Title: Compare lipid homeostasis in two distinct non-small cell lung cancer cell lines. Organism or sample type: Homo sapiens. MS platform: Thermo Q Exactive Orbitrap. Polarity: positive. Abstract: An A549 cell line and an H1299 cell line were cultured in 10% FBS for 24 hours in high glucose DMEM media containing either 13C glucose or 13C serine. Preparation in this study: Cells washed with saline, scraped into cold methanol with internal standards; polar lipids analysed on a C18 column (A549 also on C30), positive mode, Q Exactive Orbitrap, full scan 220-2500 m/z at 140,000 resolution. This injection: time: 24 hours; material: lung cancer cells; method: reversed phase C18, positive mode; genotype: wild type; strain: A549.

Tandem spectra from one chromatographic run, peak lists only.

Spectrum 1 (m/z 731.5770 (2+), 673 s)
672.5018:72;
548.5096:200;
185.0767:116;
184.0730:999;
146.9814:64;
124.9997:32;
86.0963:148

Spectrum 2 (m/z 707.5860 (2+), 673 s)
184.0731:999;
124.9996:34;
86.0962:81

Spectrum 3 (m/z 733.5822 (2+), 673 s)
674.5083:84;
550.5164:233;
184.0731:999;
146.9815:91;
124.9996:33;
86.0963:159

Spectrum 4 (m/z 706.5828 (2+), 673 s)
186.0775:133;
185.0766:227;
184.0731:999;
124.9997:36;
86.0962:92

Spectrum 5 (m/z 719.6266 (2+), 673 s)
185.0768:64;
184.0731:999;
124.9995:36;
86.0963:76

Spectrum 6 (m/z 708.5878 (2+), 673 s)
185.0766:118;
184.0731:999;
124.9997:35;
86.0963:84

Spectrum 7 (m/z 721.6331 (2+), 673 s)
184.0730:999;
124.9995:31;
86.0962:74

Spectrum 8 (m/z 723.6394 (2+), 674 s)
185.0766:42;
184.0729:999;
124.9996:33;
86.0962:77

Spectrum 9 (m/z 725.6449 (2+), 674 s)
666.4810:350;
542.4892:999;
502.4977:62;
184.0731:449;
146.9815:353;
86.0962:368

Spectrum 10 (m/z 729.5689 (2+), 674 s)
670.4952:103;
546.5029:332;
185.0766:44;
184.0730:999;
146.9814:130;
124.9992:30;
86.0962:193

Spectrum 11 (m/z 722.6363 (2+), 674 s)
185.0767:132;
184.0730:999;
124.9996:37;
86.0962:89

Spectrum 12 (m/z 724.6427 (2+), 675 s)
185.0767:121;
184.0730:999;
124.9998:35;
86.0962:90

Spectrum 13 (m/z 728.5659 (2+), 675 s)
669.4897:95;
545.5002:202;
544.4964:48;
543.4939:35;
185.0764:109;
184.0731:999;
146.9815:106;
124.9996:31;
86.0963:162

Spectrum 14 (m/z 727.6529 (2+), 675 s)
668.4886:148;
544.4962:410;
543.4924:77;
542.4911:40;
185.0766:44;
184.0730:999;
146.9815:158;
124.9999:30;
86.0963:227

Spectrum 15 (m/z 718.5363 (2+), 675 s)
185.0766:63;
184.0731:999;
124.9996:35;
86.0962:87

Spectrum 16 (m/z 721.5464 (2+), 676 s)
184.0731:999;
124.9995:33;
86.0963:75

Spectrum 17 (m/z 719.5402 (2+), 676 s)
185.0765:57;
184.0731:999;
124.9995:38;
86.0963:89

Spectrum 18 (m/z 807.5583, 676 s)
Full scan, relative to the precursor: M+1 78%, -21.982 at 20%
725.5571:215;
666.4810:800;
542.4901:999;
502.4992:39;
184.0731:878;
146.9814:370;
124.9998:68;
86.0963:464

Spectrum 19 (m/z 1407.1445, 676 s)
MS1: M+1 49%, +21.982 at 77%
185.0765:76;
184.0731:999;
124.9994:69

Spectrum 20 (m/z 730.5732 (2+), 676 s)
547.5068:73;
184.0730:999;
146.9816:33;
124.9997:30;
86.0963:117

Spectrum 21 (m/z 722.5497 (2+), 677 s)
185.0767:119;
184.0730:999;
124.9996:38;
86.0962:80

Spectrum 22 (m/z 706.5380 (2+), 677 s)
186.0774:80;
185.0766:125;
184.0730:999;
124.9995:39;
86.0963:83

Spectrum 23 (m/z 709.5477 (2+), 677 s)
184.0730:999;
124.9995:32;
86.0962:76

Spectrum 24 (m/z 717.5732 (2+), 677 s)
185.0767:42;
184.0731:999;
86.0963:84

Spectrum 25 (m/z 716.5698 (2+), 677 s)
185.0765:92;
184.0730:999;
124.9996:34;
86.0962:72

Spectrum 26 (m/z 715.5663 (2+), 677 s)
185.0765:34;
184.0731:999;
124.9994:31;
86.0963:82

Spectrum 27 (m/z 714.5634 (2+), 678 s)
185.0767:73;
184.0730:999;
124.9996:32;
86.0962:72

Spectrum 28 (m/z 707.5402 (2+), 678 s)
185.0767:99;
184.0730:999;
124.9995:34;
86.0962:75

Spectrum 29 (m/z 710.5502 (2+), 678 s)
185.0764:114;
184.0730:999;
124.9996:31;
86.0962:68

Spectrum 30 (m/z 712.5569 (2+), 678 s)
185.0764:70;
184.0730:999;
124.9995:32;
86.0962:69

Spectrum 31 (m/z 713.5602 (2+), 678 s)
185.0767:32;
184.0730:999;
124.9996:33;
86.0962:81

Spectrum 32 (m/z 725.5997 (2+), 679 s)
666.4816:144;
542.4897:394;
185.0762:40;
184.0731:999;
146.9815:124;
86.0962:198

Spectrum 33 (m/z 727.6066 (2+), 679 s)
544.4950:48;
185.0771:33;
184.0730:999;
124.9995:30;
86.0962:89

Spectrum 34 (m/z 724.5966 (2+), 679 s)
185.0767:100;
184.0730:999;
124.9995:37;
86.0962:77

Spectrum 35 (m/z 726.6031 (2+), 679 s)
667.4864:78;
543.4927:211;
542.4886:31;
185.0767:97;
184.0730:999;
146.9815:83;
124.9993:32;
86.0962:132

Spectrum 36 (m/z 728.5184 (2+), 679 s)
669.4401:38;
545.4503:146;
523.4714:90;
185.0768:91;
184.0731:999;
146.9815:398;
124.9997:43;
95.0854:33;
86.0963:196;
71.0853:32;
57.0700:38

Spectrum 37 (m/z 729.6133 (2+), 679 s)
185.0762:40;
184.0729:999;
146.9814:129;
86.0962:118

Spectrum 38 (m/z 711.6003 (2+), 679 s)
185.0766:73;
184.0730:999;
124.9994:32;
86.0962:79

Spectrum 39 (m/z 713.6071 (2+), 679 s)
185.0768:46;
184.0730:999;
124.9996:34;
86.0962:72

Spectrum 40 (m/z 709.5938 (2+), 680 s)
184.0731:999;
124.9996:34;
86.0963:79

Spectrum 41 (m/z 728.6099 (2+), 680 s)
669.4411:46;
545.4512:134;
523.4715:85;
185.0767:120;
184.0731:999;
146.9815:428;
124.9995:32;
95.0853:31;
86.0962:210;
71.0854:36

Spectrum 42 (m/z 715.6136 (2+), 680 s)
185.0765:41;
184.0730:999;
124.9995:37;
86.0962:73

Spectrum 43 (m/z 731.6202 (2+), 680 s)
548.4499:37;
526.4830:43;
185.0767:81;
184.0731:999;
146.9814:177;
86.0963:149

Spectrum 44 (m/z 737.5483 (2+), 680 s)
678.4782:81;
554.4717:242;
532.5021:196;
264.2678:40;
185.0759:38;
184.0730:759;
146.9815:999;
95.0854:47;
86.0963:374;
71.0854:34;
71.0728:30;
60.0806:30;
57.0699:42

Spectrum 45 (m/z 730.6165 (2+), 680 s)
185.0766:42;
184.0731:999;
146.9814:48;
124.9994:35;
86.0962:103

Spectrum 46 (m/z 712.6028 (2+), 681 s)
185.0767:44;
184.0731:999;
124.9996:36;
86.0962:82

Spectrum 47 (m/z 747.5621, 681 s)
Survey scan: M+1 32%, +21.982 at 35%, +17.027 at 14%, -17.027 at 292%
564.5110:36;
542.5338:33;
184.0731:999;
146.9815:159;
86.0963:129

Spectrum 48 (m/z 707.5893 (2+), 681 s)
185.0767:142;
184.0731:999;
124.9996:34;
86.0962:77

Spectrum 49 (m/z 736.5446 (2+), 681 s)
677.4670:68;
553.4736:241;
531.4991:216;
264.2689:82;
185.0763:70;
184.0731:912;
146.9815:999;
124.9997:30;
95.0854:46;
86.0962:375;
85.1008:33;
81.0697:38;
71.0853:37;
57.0699:41

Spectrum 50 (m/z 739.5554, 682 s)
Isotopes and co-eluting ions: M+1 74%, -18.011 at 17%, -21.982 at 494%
680.4863:55;
598.4882:47;
556.4854:174;
534.5078:151;
264.2686:40;
185.0768:85;
184.0731:999;
146.9815:721;
124.9996:38;
95.0855:44;
86.0962:304;
71.0855:34;
57.0700:41

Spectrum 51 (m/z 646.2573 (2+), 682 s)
652.5535:194;
646.2568:999;
638.4573:180;
272.1526:176;
135.1160:157;
121.1009:463;
120.5496:142;
109.1009:472;
107.0854:265;
105.0690:152;
97.1011:249;
95.0853:894;
93.0698:559;
85.1010:335;
84.2923:173;
83.0853:526;
81.0697:644;
79.0540:471;
71.0854:488;
69.0698:425;
67.0542:661;
57.0701:728

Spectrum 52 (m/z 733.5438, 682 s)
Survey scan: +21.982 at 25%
264.2676:53;
185.0771:36;
184.0731:999;
146.9815:130;
124.9995:38;
86.0962:126

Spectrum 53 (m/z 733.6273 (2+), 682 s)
264.2676:52;
184.0730:999;
146.9814:112;
124.9996:35;
86.0962:111

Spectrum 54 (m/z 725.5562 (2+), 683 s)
666.4819:53;
542.4897:128;
185.0769:43;
184.0731:999;
146.9817:48;
124.9998:33;
86.0962:114

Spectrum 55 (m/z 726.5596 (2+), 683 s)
667.4861:36;
543.4936:84;
185.0767:89;
184.0731:999;
146.9815:33;
124.9995:36;
86.0962:95

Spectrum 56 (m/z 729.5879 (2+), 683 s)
184.0731:999;
146.9815:78;
124.9996:37;
86.0962:95

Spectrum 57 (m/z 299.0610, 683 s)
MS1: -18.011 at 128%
299.0606:242;
296.1810:60;
285.0274:999;
283.0480:428;
272.9770:67;
268.9966:150;
267.0158:59;
132.8906:58;
113.0587:48;
91.0573:89;
75.0436:54;
73.0467:58;
68.9811:59

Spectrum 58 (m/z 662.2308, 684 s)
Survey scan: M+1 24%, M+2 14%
583.3826:303;
297.9219:318;
172.0137:491;
171.0137:999;
155.0177:299;
91.9987:342;
88.8964:266;
83.9945:220

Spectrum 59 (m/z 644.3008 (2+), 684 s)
312.5338:139;
286.7579:158;
123.1162:203;
121.1011:260;
120.1049:145;
109.1009:655;
107.0851:163;
97.1010:197;
96.0886:261;
95.0852:872;
93.0696:468;
91.0543:172;
85.1008:393;
83.0854:333;
81.0696:543;
72.0889:159;
71.0854:542;
69.0697:395;
67.0541:428;
59.0767:129;
58.0732:134;
57.0700:999

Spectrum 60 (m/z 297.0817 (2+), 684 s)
299.0609:999;
283.0296:185;
281.0503:102;
266.9985:33;
91.0571:34

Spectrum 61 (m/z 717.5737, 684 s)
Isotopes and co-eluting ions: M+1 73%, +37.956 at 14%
185.0768:43;
184.0731:999;
124.9997:31;
86.0963:72

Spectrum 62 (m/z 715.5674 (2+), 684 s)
185.0768:52;
184.0730:999;
124.9994:33;
86.0962:77

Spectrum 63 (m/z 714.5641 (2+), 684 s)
185.0766:45;
184.0731:999;
124.9995:37;
86.0962:67
